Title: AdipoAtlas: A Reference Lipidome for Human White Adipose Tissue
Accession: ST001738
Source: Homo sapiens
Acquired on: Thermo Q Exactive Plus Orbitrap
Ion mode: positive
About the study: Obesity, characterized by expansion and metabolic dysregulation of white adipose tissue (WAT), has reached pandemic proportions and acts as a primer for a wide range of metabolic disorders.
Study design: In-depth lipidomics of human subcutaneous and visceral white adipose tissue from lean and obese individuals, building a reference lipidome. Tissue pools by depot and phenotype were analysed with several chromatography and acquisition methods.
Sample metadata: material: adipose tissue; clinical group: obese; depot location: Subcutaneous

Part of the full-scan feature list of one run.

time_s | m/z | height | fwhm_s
498 | 214.084 | 5.1e5 | 9
498 | 189.074 | 2.4e5 | 13
498 | 159.970 | 1.5e6 | 6
498 | 184.073 | 9.7e5 | 3
499 | 568.340 | 1.1e6 | 7
499 | 498.346 | 8.2e5 | 6
499 | 534.296 | 6.7e5 | 5
499 | 873.558 | 2.9e5 | 16
499 | 170.129 | 2.9e5 | 156
499 | 577.367 | 2.8e5 | 5
499 | 491.210 | 5.1e5 | 7
499 | 617.735 | 3.6e5 | 27
500 | 612.737 | 2.5e5 | 11
500 | 518.323 | 2.8e6 | 5
500 | 486.255 | 1.4e6 | 10
500 | 184.073 | 9.9e5 | 3
500 | 570.356 | 6.7e5 | 6
500 | 368.280 | 3.1e5 | 6
500 | 608.848 | 2.8e5 | 43
501 | 566.322 | 1.8e6 | 5
501 | 582.296 | 4.5e5 | 5
501 | 589.053 | 3.0e5 | 18
501 | 291.647 | 2.4e5 | 4
502 | 562.327 | 1.2e6 | 6
502 | 622.340 | 3.0e5 | 5
502 | 571.359 | 2.3e5 | 6
502 | 214.085 | 5.6e5 | 9
503 | 290.668 | 2.8e5 | 5
503 | 494.325 | 7.3e5 | 6
503 | 582.425 | 2.4e5 | 5
504 | 407.189 | 2.0e6 | 6
504 | 184.073 | 5.9e5 | 9
504 | 1074.746 | 5.1e5 | 5
504 | 545.859 | 3.3e5 | 4
504 | 430.265 | 8.4e5 | 7
504 | 548.372 | 7.2e5 | 8
504 | 385.207 | 5.0e5 | 6
504 | 594.486 | 3.5e5 | 6
504 | 527.388 | 2.6e5 | 6
505 | 482.324 | 5.5e5 | 5
505 | 423.163 | 3.9e5 | 7
505 | 1079.774 | 1.1e6 | 4
505 | 627.368 | 7.5e5 | 6
505 | 293.182 | 5.8e5 | 6
505 | 587.453 | 5.5e5 | 5
505 | 1072.730 | 5.3e5 | 5
505 | 429.171 | 5.0e5 | 5
505 | 1057.791 | 2.8e5 | 4
505 | 544.851 | 2.6e5 | 5
505 | 598.373 | 2.4e5 | 16
506 | 567.356 | 2.6e6 | 7
506 | 560.312 | 5.6e5 | 7
507 | 284.177 | 7.9e5 | 7
507 | 550.375 | 7.2e5 | 7
508 | 592.471 | 3.3e5 | 6
508 | 511.388 | 2.5e5 | 2
508 | 510.356 | 1.5e6 | 7
509 | 530.281 | 2.6e5 | 6
509 | 165.051 | 2.3e6 | 33
509 | 344.280 | 7.8e5 | 5
509 | 558.296 | 7.0e5 | 6
509 | 342.264 | 3.5e5 | 7
510 | 159.970 | 1.6e6 | 9
510 | 468.309 | 3.4e5 | 6
510 | 1046.714 | 3.1e5 | 5
510 | 279.647 | 2.7e5 | 5
511 | 166.086 | 6.2e5 | 9
511 | 594.308 | 8.7e5 | 6
511 | 184.073 | 6.2e5 | 4
511 | 554.394 | 5.1e5 | 6
511 | 267.647 | 3.8e5 | 6
511 | 1037.655 | 2.9e5 | 4
511 | 1047.718 | 2.4e5 | 5
511 | 508.340 | 2.4e5 | 7
512 | 1013.655 | 9.0e5 | 4
512 | 314.020 | 3.0e5 | 7
512 | 276.653 | 5.9e5 | 6
513 | 214.085 | 5.5e5 | 10
513 | 515.314 | 5.1e5 | 5
513 | 603.394 | 4.3e5 | 16
513 | 253.037 | 2.3e5 | 35
514 | 607.373 | 1.2e6 | 50
514 | 603.300 | 2.3e5 | 8
515 | 159.970 | 1.6e6 | 9
515 | 516.307 | 5.5e5 | 5
515 | 223.097 | 3.3e5 | 21
516 | 158.973 | 7.6e5 | 9
516 | 603.059 | 4.2e5 | 16
516 | 504.306 | 2.4e5 | 6
517 | 482.325 | 2.3e6 | 6
517 | 211.013 | 7.2e5 | 6
518 | 528.840 | 2.7e5 | 17
518 | 603.728 | 2.4e5 | 6
519 | 632.410 | 2.8e5 | 10
519 | 480.345 | 3.6e5 | 6
521 | 166.086 | 8.7e5 | 31
521 | 562.344 | 1.6e6 | 21
521 | 159.970 | 1.5e6 | 8
521 | 158.973 | 7.4e5 | 3
521 | 632.745 | 2.6e5 | 16
522 | 630.861 | 2.5e5 | 29
522 | 214.085 | 7.3e5 | 6
523 | 468.309 | 1.4e6 | 6
523 | 211.013 | 7.4e5 | 11
523 | 563.347 | 3.1e5 | 22
524 | 432.244 | 3.3e5 | 8
525 | 158.973 | 7.6e5 | 9
525 | 316.249 | 1.1e6 | 6
526 | 154.059 | 1.2e6 | 6
526 | 170.033 | 4.7e5 | 7
526 | 314.233 | 2.3e5 | 10
526 | 510.393 | 1.1e6 | 6
526 | 183.062 | 4.3e5 | 142
528 | 508.377 | 2.7e6 | 6
528 | 607.875 | 4.0e5 | 49
530 | 530.281 | 1.1e6 | 12
530 | 550.853 | 2.6e5 | 31
531 | 535.237 | 2.4e5 | 12
531 | 214.096 | 3.3e5 | 2
532 | 451.215 | 8.3e5 | 7
532 | 550.352 | 3.8e5 | 39
533 | 474.291 | 4.2e5 | 7
534 | 618.069 | 3.0e5 | 19
535 | 211.013 | 7.5e5 | 4
536 | 159.031 | 3.5e5 | 92
536 | 504.343 | 2.8e5 | 5
537 | 617.735 | 3.4e5 | 19
538 | 158.013 | 1.7e6 | 21
540 | 211.013 | 7.3e5 | 3
540 | 310.202 | 2.8e5 | 7
542 | 718.550 | 1.4e6 | 6
542 | 211.013 | 7.7e5 | 5
543 | 424.933 | 2.5e5 | 16
544 | 158.973 | 7.4e5 | 33
545 | 288.217 | 8.3e5 | 6
546 | 584.357 | 1.7e6 | 23
547 | 223.097 | 3.2e5 | 31
549 | 211.013 | 7.9e5 | 3
550 | 572.365 | 5.2e5 | 33
551 | 159.970 | 1.6e6 | 43
551 | 301.285 | 3.5e5 | 6
552 | 167.049 | 3.7e5 | 106
552 | 211.013 | 7.5e5 | 5
552 | 476.271 | 2.5e5 | 9
553 | 162.969 | 3.9e5 | 5
554 | 629.386 | 1.2e6 | 49
554 | 629.888 | 3.8e5 | 20
555 | 572.866 | 2.9e5 | 34
555 | 574.308 | 1.1e6 | 12
555 | 214.097 | 2.4e5 | 17
557 | 608.394 | 2.3e5 | 14
557 | 575.311 | 3.0e5 | 13
558 | 286.201 | 6.0e5 | 7
559 | 211.013 | 8.0e5 | 7
560 | 495.242 | 3.5e5 | 7
563 | 439.609 | 4.7e5 | 23
564 | 463.768 | 2.7e5 | 44
565 | 439.943 | 3.2e5 | 21
567 | 223.097 | 2.8e5 | 3
569 | 606.370 | 2.0e6 | 23
569 | 210.059 | 8.3e5 | 5
569 | 594.880 | 3.0e5 | 35
570 | 211.013 | 8.3e5 | 12
570 | 223.097 | 2.9e5 | 6
571 | 606.872 | 1.1e6 | 23
571 | 171.149 | 5.5e5 | 300
574 | 260.186 | 5.4e5 | 6
574 | 594.378 | 5.0e5 | 35
574 | 162.969 | 3.7e5 | 3
576 | 211.013 | 8.4e5 | 4
579 | 159.031 | 3.4e5 | 22
579 | 189.074 | 3.7e5 | 114
579 | 223.097 | 3.0e5 | 6
581 | 158.013 | 1.7e6 | 53
581 | 162.969 | 3.8e5 | 9
581 | 223.097 | 3.0e5 | 4
581 | 211.013 | 8.5e5 | 4
583 | 485.781 | 3.2e5 | 31
585 | 214.085 | 7.2e5 | 12
585 | 223.097 | 2.6e5 | 5
586 | 211.013 | 8.6e5 | 3
587 | 618.334 | 8.3e5 | 14
587 | 210.059 | 8.3e5 | 26
587 | 454.619 | 5.1e5 | 44
588 | 241.204 | 4.5e5 | 12
589 | 211.013 | 8.8e5 | 5
590 | 454.284 | 8.6e5 | 40
590 | 167.049 | 3.6e5 | 6
592 | 255.227 | 1.3e6 | 6
592 | 629.386 | 5.2e5 | 23
593 | 223.097 | 2.7e5 | 10
594 | 246.170 | 6.1e5 | 8
595 | 628.885 | 1.2e6 | 24
595 | 211.013 | 8.4e5 | 4
597 | 616.893 | 3.5e5 | 33
598 | 158.013 | 1.6e6 | 4
598 | 159.970 | 1.5e6 | 10
598 | 628.383 | 1.9e6 | 24
599 | 673.412 | 1.0e6 | 49
600 | 616.391 | 5.3e5 | 36
600 | 507.794 | 3.4e5 | 43
601 | 673.914 | 3.2e5 | 16
601 | 211.013 | 9.2e5 | 8
602 | 158.013 | 1.7e6 | 17
602 | 193.986 | 3.3e5 | 58
603 | 162.969 | 3.8e5 | 20
605 | 159.970 | 1.5e6 | 17
606 | 211.013 | 9.0e5 | 3
607 | 200.997 | 2.7e6 | 33
610 | 468.960 | 1.2e6 | 42
611 | 211.013 | 1.0e6 | 9
611 | 469.629 | 3.6e5 | 43
612 | 578.339 | 1.9e6 | 6
613 | 210.059 | 7.9e5 | 18
614 | 223.097 | 2.9e5 | 33
615 | 662.360 | 4.9e5 | 16
615 | 340.197 | 4.4e5 | 8
616 | 235.173 | 7.6e5 | 6
617 | 232.155 | 4.6e5 | 7
617 | 650.898 | 1.2e6 | 24
618 | 638.404 | 4.8e5 | 34
618 | 158.973 | 7.6e5 | 5
619 | 212.074 | 1.6e6 | 268
620 | 211.013 | 1.1e6 | 7
621 | 650.396 | 2.0e6 | 23
621 | 158.973 | 7.8e5 | 10
622 | 162.969 | 3.8e5 | 13
622 | 529.808 | 3.5e5 | 39
623 | 694.422 | 2.6e6 | 47
624 | 211.013 | 1.0e6 | 2
625 | 176.023 | 3.7e5 | 33
625 | 159.031 | 3.5e5 | 39
626 | 695.927 | 2.6e5 | 44
626 | 166.054 | 2.6e5 | 7
628 | 469.294 | 8.2e5 | 46
628 | 194.118 | 4.1e5 | 9
629 | 177.981 | 4.6e5 | 36
629 | 158.013 | 1.7e6 | 28
629 | 189.074 | 3.0e5 | 54
631 | 167.049 | 3.7e5 | 41
632 | 716.937 | 1.1e6 | 49
632 | 660.417 | 4.5e5 | 34
633 | 193.986 | 4.0e5 | 34
634 | 483.635 | 1.3e6 | 45
634 | 211.013 | 1.2e6 | 8
635 | 483.970 | 1.1e6 | 44
637 | 622.365 | 1.0e6 | 7
637 | 333.941 | 2.3e5 | 89
638 | 211.013 | 1.2e6 | 11
638 | 162.969 | 3.7e5 | 6
639 | 672.911 | 1.1e6 | 25
639 | 184.003 | 2.5e5 | 135
641 | 672.409 | 1.7e6 | 25
641 | 362.210 | 9.9e5 | 8
641 | 353.697 | 2.6e5 | 8
641 | 706.386 | 2.3e5 | 10
642 | 159.970 | 1.5e6 | 34
643 | 673.412 | 4.8e5 | 24
644 | 717.439 | 5.3e5 | 46
644 | 454.284 | 3.7e5 | 23
645 | 218.139 | 1.2e6 | 6
645 | 165.051 | 2.6e6 | 145
645 | 221.158 | 3.6e5 | 7
646 | 716.435 | 1.5e6 | 47
646 | 158.013 | 1.6e6 | 8
646 | 484.304 | 4.5e5 | 44
647 | 235.913 | 6.4e5 | 187
648 | 682.932 | 2.6e5 | 34
649 | 223.097 | 2.9e5 | 21
650 | 211.013 | 1.2e6 | 5
650 | 162.969 | 3.4e5 | 2
652 | 158.013 | 1.5e6 | 3
654 | 211.013 | 1.3e6 | 16
654 | 258.170 | 3.2e5 | 7
654 | 223.097 | 2.8e5 | 11
656 | 682.430 | 4.8e5 | 30
658 | 176.023 | 3.5e5 | 5
659 | 551.821 | 3.3e5 | 37
660 | 233.915 | 6.8e5 | 188
661 | 158.013 | 1.6e6 | 15
661 | 160.023 | 2.5e5 | 197
662 | 342.213 | 7.9e5 | 8
662 | 333.699 | 3.1e5 | 6
662 | 666.391 | 3.0e5 | 6
662 | 159.970 | 1.4e6 | 2
663 | 229.155 | 5.7e5 | 8
665 | 162.969 | 3.4e5 | 19
665 | 158.973 | 6.6e5 | 3
666 | 384.223 | 9.6e5 | 9
666 | 200.023 | 2.4e5 | 198
667 | 166.052 | 3.4e5 | 13
668 | 694.422 | 1.2e6 | 26
668 | 738.950 | 6.9e5 | 45
668 | 704.945 | 2.8e5 | 30
668 | 159.970 | 1.5e6 | 12
668 | 498.311 | 1.4e6 | 45
668 | 177.981 | 4.9e5 | 15
668 | 498.979 | 4.8e5 | 46
669 | 158.973 | 7.4e5 | 16
669 | 468.960 | 6.0e5 | 24
670 | 211.013 | 1.3e6 | 6
670 | 704.443 | 3.7e5 | 33
670 | 256.965 | 2.6e5 | 169
671 | 738.449 | 9.3e5 | 46
671 | 297.991 | 3.7e5 | 183
671 | 165.051 | 2.6e6 | 30
671 | 210.059 | 8.0e5 | 56
671 | 167.049 | 4.7e5 | 70
671 | 183.062 | 4.2e5 | 32
671 | 573.834 | 3.3e5 | 36
673 | 498.645 | 9.9e5 | 45
675 | 207.142 | 7.2e5 | 7
676 | 158.013 | 1.6e6 | 3
676 | 194.118 | 2.3e6 | 9
676 | 513.655 | 4.2e5 | 41
676 | 315.964 | 3.0e5 | 184
677 | 513.321 | 9.3e5 | 40
677 | 393.228 | 3.2e5 | 28
681 | 158.013 | 1.7e6 | 15
681 | 159.970 | 1.7e6 | 12
683 | 162.969 | 3.3e5 | 4
683 | 726.455 | 2.7e5 | 21
684 | 364.226 | 9.3e5 | 6
684 | 183.062 | 4.4e5 | 10
685 | 162.969 | 3.6e5 | 2
686 | 194.118 | 6.2e5 | 12
686 | 238.943 | 2.7e5 | 44
687 | 527.662 | 6.9e5 | 25
687 | 483.970 | 5.7e5 | 20
688 | 158.973 | 8.3e5 | 7
688 | 162.969 | 3.8e5 | 12
689 | 406.236 | 8.3e5 | 9
689 | 483.635 | 7.1e5 | 24
689 | 717.439 | 3.3e5 | 23
689 | 512.986 | 1.2e6 | 41
689 | 760.462 | 6.0e5 | 42
689 | 782.475 | 2.6e5 | 22
691 | 782.977 | 2.5e5 | 17
691 | 165.051 | 2.6e6 | 29
691 | 716.436 | 9.8e5 | 23
692 | 158.973 | 6.7e5 | 4
692 | 760.963 | 4.2e5 | 40
693 | 415.241 | 4.6e5 | 21
694 | 595.847 | 2.5e5 | 24
697 | 158.973 | 6.7e5 | 5
698 | 194.118 | 2.9e5 | 11
698 | 153.114 | 2.4e5 | 3
703 | 223.097 | 3.6e5 | 42
706 | 158.154 | 8.7e5 | 48
708 | 163.098 | 6.0e5 | 4
708 | 235.013 | 4.1e5 | 15
709 | 193.986 | 8.2e5 | 18
709 | 217.050 | 7.4e5 | 11
709 | 165.114 | 6.8e5 | 3
709 | 236.072 | 3.2e5 | 10
709 | 210.029 | 2.8e5 | 115
709 | 202.014 | 2.6e5 | 19
710 | 211.013 | 2.5e6 | 19
710 | 193.002 | 2.4e5 | 16
711 | 259.148 | 2.3e5 | 12
712 | 223.097 | 5.5e5 | 19
712 | 183.062 | 1.6e6 | 14
712 | 279.159 | 7.6e5 | 421
712 | 184.003 | 3.9e5 | 19
712 | 276.196 | 2.5e5 | 11
715 | 153.114 | 2.3e6 | 4
718 | 153.114 | 2.9e6 | 3
721 | 276.196 | 2.6e5 | 7
722 | 158.154 | 1.4e6 | 19
723 | 152.101 | 2.9e5 | 5
725 | 214.085 | 5.5e5 | 11
728 | 206.140 | 9.4e5 | 31
728 | 205.120 | 4.3e5 | 63
728 | 152.101 | 3.9e5 | 16
728 | 245.151 | 3.8e5 | 35
728 | 247.130 | 2.5e5 | 4
731 | 223.097 | 5.1e5 | 10
731 | 276.196 | 2.6e5 | 6
733 | 178.109 | 2.0e6 | 23
733 | 192.125 | 2.0e6 | 48
733 | 217.120 | 1.0e6 | 21
733 | 152.082 | 5.3e5 | 20
733 | 183.088 | 5.1e5 | 14
733 | 256.131 | 3.5e5 | 20
733 | 220.120 | 3.0e5 | 14
740 | 214.096 | 4.8e5 | 2
743 | 152.101 | 3.7e5 | 13
744 | 193.145 | 2.7e5 | 18
744 | 160.023 | 2.4e5 | 51
746 | 178.109 | 2.2e6 | 42
746 | 204.125 | 1.1e6 | 63
746 | 215.104 | 4.5e5 | 6
746 | 193.109 | 3.9e5 | 31
746 | 184.108 | 2.5e5 | 37
746 | 192.088 | 2.5e5 | 26
748 | 158.154 | 1.5e6 | 31
748 | 177.055 | 1.1e6 | 199
749 | 223.097 | 5.7e5 | 18
749 | 214.095 | 3.8e5 | 7
750 | 154.134 | 4.0e5 | 20
